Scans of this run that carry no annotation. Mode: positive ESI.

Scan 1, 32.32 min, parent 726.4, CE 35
M/Z        I(rel) [%]
---------------------
261.5      13.5
333.5      11.7
334.4      8.3
335.3      4.8
407.0      3.7
413.3      15.0
417.2      10.1
426.9      13.3
439.6      8.8
441.3      19.3
445.3      6.5
450.0      4.1
463.2      8.0
472.6      5.7
509.6      6.2
514.3      22.5
518.6      6.5
522.6      10.7
538.1      6.5
564.3      3.7
571.0      4.3
596.5      82.3
597.7      16.4
609.3      20.6
613.5      90.8
623.4      6.7
626.1      5.4
627.5      69.6
628.6      20.0
653.2      14.6
658.5      4.6
680.5      4.6
693.5      12.9
707.7      100.0
708.6      11.9

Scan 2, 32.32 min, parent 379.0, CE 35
M/Z        I(rel) [%]
---------------------
310.0      39.0
311.0      100.0

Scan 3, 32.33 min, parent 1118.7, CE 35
M/Z        I(rel) [%]
---------------------
428.6      5.6
447.2      6.7
459.2      4.0
671.5      5.3
705.8      12.0
792.5      5.2
793.5      16.9
794.4      52.9
817.5      12.4
836.5      10.3
904.4      4.2
920.5      4.9
956.4      100.0
1006.6     3.3
1078.2     15.0

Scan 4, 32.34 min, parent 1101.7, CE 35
M/Z        I(rel) [%]
---------------------
339.2      6.0
485.3      18.3
486.3      6.0
504.2      4.7
514.3      3.4
598.3      3.8
607.4      9.9
647.3      30.8
665.2      100.0
745.3      5.4
859.3      3.4
891.4      7.4
892.4      6.5
970.4      4.3
988.4      4.7
1043.3     18.1
1073.6     3.0
1083.7     31.4

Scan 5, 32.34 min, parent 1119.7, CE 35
M/Z        I(rel) [%]
---------------------
650.9      19.3
668.1      34.2
672.6      18.6
776.9      48.3
795.3      42.3
819.4      26.3
955.5      57.1
957.4      100.0
1052.6     50.3
1075.8     56.2
1091.8     30.0
1101.4     34.9

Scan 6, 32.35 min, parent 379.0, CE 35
M/Z        I(rel) [%]
---------------------
310.0      30.7
311.0      100.0

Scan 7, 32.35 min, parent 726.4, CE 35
M/Z        I(rel) [%]
---------------------
240.2      5.4
241.3      13.7
261.3      5.3
297.3      10.8
313.9      5.9
317.0      17.8
319.4      7.7
330.4      6.5
333.0      37.8
427.2      7.9
429.3      23.8
467.6      12.0
474.2      5.4
475.5      5.4
487.4      6.9
514.3      12.9
564.1      17.8
572.7      8.4
585.5      17.5
595.4      5.9
596.4      100.0
609.7      31.6
613.7      69.0
614.6      10.5
625.5      9.0
627.4      94.3
630.6      11.7
636.0      23.2
642.7      13.5
653.0      11.5
690.5      21.2
693.6      25.5
707.5      29.8
708.3      48.9
709.7      12.5
710.6      20.9

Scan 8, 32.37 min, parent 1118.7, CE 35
M/Z        I(rel) [%]
---------------------
340.3      20.4
722.3      11.1
793.1      25.4
794.0      99.6
794.8      20.1
955.5      29.2
956.3      100.0
1006.0     26.2
1054.2     26.0
1086.9     24.9
1090.6     23.3

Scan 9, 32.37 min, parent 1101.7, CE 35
M/Z        I(rel) [%]
---------------------
339.2      3.9
391.3      3.6
485.3      15.8
486.3      6.3
504.2      3.7
607.4      7.6
647.3      26.8
665.2      100.0
745.4      3.2
891.4      6.4
892.5      6.5
988.5      4.4
1043.5     20.4
1073.4     3.1
1083.6     29.8

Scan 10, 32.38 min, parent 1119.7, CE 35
M/Z        I(rel) [%]
---------------------
535.3      89.5
603.5      97.8
623.5      80.5
777.5      50.0
793.4      100.0
795.2      61.4
875.6      22.3
939.4      66.5
957.0      21.5
999.1      62.3
1008.8     16.6
1061.5     42.8
1083.5     33.9

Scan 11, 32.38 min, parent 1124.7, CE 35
M/Z        I(rel) [%]
---------------------
994.5      8.1
995.6      7.2
1038.6     3.6
1065.6     98.2
1066.6     100.0
1095.6     3.6
1096.7     4.0
1105.7     19.4
1106.7     25.7

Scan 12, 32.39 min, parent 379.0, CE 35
M/Z        I(rel) [%]
---------------------
309.9      27.6
310.9      100.0

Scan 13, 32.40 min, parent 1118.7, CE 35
M/Z        I(rel) [%]
---------------------
350.3      15.6
372.2      29.0
501.5      30.3
794.5      39.2
800.7      9.3
805.8      22.7
813.2      15.9
827.7      38.3
956.5      100.0
1005.2     22.4
1008.6     11.1
1053.9     6.3

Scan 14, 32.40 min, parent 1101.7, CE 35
M/Z        I(rel) [%]
---------------------
339.2      4.3
391.2      3.7
485.3      16.0
486.3      7.3
504.2      3.8
514.2      3.8
607.2      10.5
647.2      27.0
665.2      100.0
745.2      3.6
834.1      3.1
891.5      6.6
892.4      5.6
988.6      4.2
1043.5     17.2
1083.7     29.5

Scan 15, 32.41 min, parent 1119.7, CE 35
M/Z        I(rel) [%]
---------------------
449.5      6.4
891.5      27.4
947.1      11.2
957.3      100.0
963.7      18.5
984.2      6.7
993.5      17.4
1017.5     5.4
1045.3     11.0
1087.1     81.9
1091.8     13.5

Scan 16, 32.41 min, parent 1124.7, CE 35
M/Z        I(rel) [%]
---------------------
994.6      4.0
995.6      6.8
1038.7     3.7
1065.7     51.5
1066.6     100.0
1096.7     3.9
1105.7     12.1
1106.6     25.5

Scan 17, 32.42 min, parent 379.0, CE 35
M/Z        I(rel) [%]
---------------------
310.1      42.1
311.0      100.0

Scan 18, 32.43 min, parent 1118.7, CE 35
M/Z        I(rel) [%]
---------------------
344.2      55.6
784.1      92.6
792.3      100.0
794.5      57.6
819.1      44.5
886.2      53.9
890.5      14.4
956.4      90.8
1073.3     62.1

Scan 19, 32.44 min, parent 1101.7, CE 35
M/Z        I(rel) [%]
---------------------
339.2      5.9
485.3      17.3
486.2      8.3
504.3      4.8
607.3      8.9
632.2      3.3
647.3      31.8
664.7      3.5
665.3      100.0
745.4      4.4
891.3      5.1
892.4      5.4
970.4      4.1
988.3      4.6
1043.5     16.9
1083.6     24.6

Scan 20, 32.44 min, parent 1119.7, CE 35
M/Z        I(rel) [%]
---------------------
668.3      19.7
738.1      100.0
826.1      29.3
920.4      73.5
940.3      54.3
957.5      94.7
1019.9     91.4
1046.6     70.3
1076.0     25.0
1077.9     38.3

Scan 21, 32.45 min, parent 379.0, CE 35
M/Z        I(rel) [%]
---------------------
310.0      30.3
310.9      100.0

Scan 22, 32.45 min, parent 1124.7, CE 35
M/Z        I(rel) [%]
---------------------
995.6      6.6
1038.7     3.7
1065.7     32.2
1066.7     100.0
1096.7     3.7
1105.8     8.8
1106.7     22.1

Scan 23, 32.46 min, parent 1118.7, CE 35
M/Z        I(rel) [%]
---------------------
354.3      85.1
634.2      12.3
673.3      37.4
696.7      37.5
700.5      27.3
794.5      15.2
817.5      51.5
936.2      100.0
953.0      81.4
1006.4     90.8
1091.9     23.9
1099.9     50.9

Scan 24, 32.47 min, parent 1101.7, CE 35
M/Z        I(rel) [%]
---------------------
339.1      4.5
485.2      15.1
486.3      9.6
504.3      4.1
514.1      3.2
607.3      7.9
632.3      4.6
647.2      23.2
665.3      100.0
745.4      3.3
891.3      6.0
892.3      7.1
970.4      5.1
988.4      3.2
1043.4     17.4
1083.6     31.6

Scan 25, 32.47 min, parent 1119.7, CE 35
M/Z        I(rel) [%]
---------------------
449.5      16.0
520.8      40.1
638.6      100.0
787.8      33.4
881.8      45.5
935.6      43.8
1054.8     82.5
1061.3     30.7
1086.6     98.8

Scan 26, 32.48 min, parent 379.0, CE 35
M/Z        I(rel) [%]
---------------------
309.9      31.5
310.9      100.0

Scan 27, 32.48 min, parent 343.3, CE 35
M/Z        I(rel) [%]
---------------------
240.2      100.0
325.2      3.9

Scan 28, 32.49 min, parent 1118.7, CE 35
M/Z        I(rel) [%]
---------------------
485.4      29.8
875.0      14.3
977.1      37.3
1061.3     100.0
1082.6     40.0
1086.0     46.3
1100.4     6.8

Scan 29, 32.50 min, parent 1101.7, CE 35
M/Z        I(rel) [%]
---------------------
339.2      6.3
391.4      4.3
485.3      16.3
486.3      8.7
504.3      3.6
607.2      9.6
632.4      3.1
647.3      29.0
664.7      4.9
665.3      100.0
745.3      3.1
891.5      6.6
892.5      6.5
970.4      4.5
988.5      3.4
1043.5     15.0
1073.5     3.4
1083.5     28.1

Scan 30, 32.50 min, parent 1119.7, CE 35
M/Z        I(rel) [%]
---------------------
430.4      20.3
431.1      5.6
445.3      20.0
649.7      15.6
759.2      100.0
769.5      24.5
863.2      43.1
956.9      22.0
1073.2     8.2
1091.6     17.5

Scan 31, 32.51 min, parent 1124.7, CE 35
M/Z        I(rel) [%]
---------------------
994.6      7.6
995.6      7.1
1037.6     3.6
1038.7     3.6
1065.7     100.0
1066.6     95.3
1095.6     3.1
1096.6     3.8
1105.6     23.0
1106.6     22.8

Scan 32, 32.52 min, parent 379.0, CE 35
M/Z        I(rel) [%]
---------------------
310.0      31.6
311.0      100.0

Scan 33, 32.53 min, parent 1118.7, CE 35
M/Z        I(rel) [%]
---------------------
583.5      61.9
627.5      44.7
654.6      62.1
686.5      26.5
792.4      13.7
794.6      100.0
802.5      46.3
909.4      72.3
988.5      50.1
1050.1     36.9
1060.8     24.9

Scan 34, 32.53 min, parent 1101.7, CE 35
M/Z        I(rel) [%]
---------------------
339.2      6.0
391.3      3.0
485.3      13.4
486.3      8.4
504.3      5.3
598.3      3.5
607.3      8.4
632.4      3.6
647.3      25.5
665.3      100.0
745.2      4.3
891.4      4.0
892.4      4.9
970.5      3.6
988.4      3.3
1043.4     18.3
1083.6     30.8

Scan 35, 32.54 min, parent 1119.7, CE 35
M/Z        I(rel) [%]
---------------------
519.5      22.2
624.3      37.2
637.5      13.6
641.1      39.3
690.4      56.7
763.1      12.6
810.3      12.6
829.8      100.0
859.4      38.3
957.5      65.0
990.6      17.1
1042.6     29.8
1091.5     80.1

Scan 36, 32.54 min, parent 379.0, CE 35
M/Z        I(rel) [%]
---------------------
310.0      29.5
311.0      100.0

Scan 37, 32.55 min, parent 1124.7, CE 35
M/Z        I(rel) [%]
---------------------
994.6      6.7
995.6      6.4
1037.6     4.0
1065.7     100.0
1066.6     85.2
1095.7     4.3
1096.7     3.7
1105.7     22.2
1106.7     23.1

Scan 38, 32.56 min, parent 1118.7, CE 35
M/Z        I(rel) [%]
---------------------
519.1      64.6
576.7      23.4
794.2      16.0
797.4      27.6
843.4      69.8
955.3      39.2
971.2      100.0
1056.1     36.3
1060.3     56.6
1100.2     82.9

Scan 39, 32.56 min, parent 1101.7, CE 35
M/Z        I(rel) [%]
---------------------
339.2      5.1
391.2      3.1
485.3      16.7
486.4      8.0
504.3      3.6
598.4      3.8
607.3      9.0
647.3      24.6
665.2      100.0
891.3      4.0
892.4      4.8
970.5      6.8
988.5      3.8
1043.4     19.8
1083.6     30.7

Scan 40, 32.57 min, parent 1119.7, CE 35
M/Z        I(rel) [%]
---------------------
487.2      55.1
634.5      43.1
763.5      45.6
795.1      56.7
822.3      34.2
962.6      81.3
996.1      100.0
1011.5     29.2
1028.9     26.1
1091.8     43.0
1101.7     26.9
